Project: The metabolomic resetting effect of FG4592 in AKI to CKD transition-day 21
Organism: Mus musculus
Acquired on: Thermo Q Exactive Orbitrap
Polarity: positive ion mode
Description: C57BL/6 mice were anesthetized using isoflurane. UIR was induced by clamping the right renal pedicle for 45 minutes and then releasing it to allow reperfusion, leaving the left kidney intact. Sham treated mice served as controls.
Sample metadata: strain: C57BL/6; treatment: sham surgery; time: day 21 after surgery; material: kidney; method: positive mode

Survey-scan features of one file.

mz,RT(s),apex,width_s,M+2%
192.0,90,3.3e6,5,-
87.0,90,2.8e6,5,-
86.1,90,2.4e6,7,-
191.1,90,1.7e6,5,-
111.1,90,1.5e6,6,-
186.0,90,1.3e6,7,-
208.0,90,1.3e6,5,-
290.0,90,8.6e5,9,-
408.0,90,8.2e5,9,-
140.1,91,4.6e6,5,-
193.2,91,3.6e6,6,-
511.1,91,2.8e6,6,-
273.1,91,2.7e6,5,-
265.2,91,2.4e6,3,-
283.1,91,2.0e6,5,-
304.2,91,1.6e6,9,-
138.1,91,1.0e6,6,-
779.4,91,7.3e5,5,-
112.0,91,6.9e5,7,-
149.1,93,4.7e6,5,-
378.3,93,3.9e6,5,-
156.0,93,3.3e6,7,-
287.2,93,3.0e6,5,-
166.1,93,1.7e6,3,-
277.2,93,1.4e6,7,-
276.2,93,9.3e5,7,-
240.1,93,6.3e5,6,-
378.1,93,5.2e5,7,-
190.1,94,2.3e6,5,-
101.1,94,1.4e6,6,-
122.0,94,1.2e6,6,-
391.3,94,1.2e6,15,-
326.1,94,9.9e5,11,-
136.0,94,8.7e5,33,-
129.1,94,6.7e5,11,-
255.1,94,4.5e5,13,-
310.1,95,4.2e6,6,-
129.1,95,3.9e6,5,-
174.1,95,2.0e6,5,-
219.2,95,2.0e6,11,-
189.1,95,2.0e6,5,-
147.1,95,1.8e6,5,-
191.1,95,1.7e6,4,-
206.1,95,1.4e6,5,-
252.1,95,1.3e6,4,-
166.1,95,6.5e5,5,-
223.1,95,5.7e5,5,-
110.1,95,5.3e5,4,-
142.0,95,5.2e5,10,-
608.1,95,5.1e5,8,-
167.0,95,4.2e5,36,-
196.1,96,4.7e6,4,-
114.1,96,4.4e6,9,-
175.1,96,3.4e6,5,-
246.1,96,3.4e6,5,8
173.1,96,2.8e6,7,-
205.1,96,2.7e6,15,-
199.2,96,1.4e6,15,27
262.1,96,1.3e6,6,-
254.1,96,1.3e6,5,-
275.2,96,6.5e5,5,-
306.1,96,5.3e5,4,-
204.2,98,4.5e6,5,-
262.1,98,4.4e6,5,-
214.6,98,4.1e6,5,-
308.1,98,3.7e6,5,-
154.1,98,3.2e6,5,-
158.1,98,2.5e6,5,-
298.1,98,1.1e6,5,-
191.1,98,1.1e6,5,-
394.3,98,8.5e5,5,-
157.1,98,7.3e5,5,-
92.7,98,7.2e5,5,-
227.1,98,4.5e5,5,-
113.1,98,3.1e5,6,-
291.2,98,2.8e5,5,-
153.1,98,2.5e5,6,-
244.1,99,1.2e6,5,-
170.1,99,1.1e6,7,-
163.1,99,1.1e6,5,-
138.1,99,1.0e6,4,-
276.1,99,9.5e5,5,-
161.1,99,8.6e5,5,-
98.1,99,7.6e5,16,-
168.1,99,5.4e5,7,-
111.1,99,5.4e5,5,-
165.1,99,4.7e5,5,-
141.1,99,3.5e5,5,-
146.1,100,5.3e6,6,-
152.1,100,2.9e6,5,10
204.1,100,2.6e6,10,-
233.2,100,1.7e6,10,-
186.1,100,1.7e6,12,-
199.2,100,1.4e6,6,28
156.1,100,1.3e6,7,-
222.1,100,1.1e6,6,-
218.1,100,8.2e5,5,-
184.1,100,7.6e5,6,-
433.1,100,6.2e5,8,-
110.1,100,4.6e5,8,-
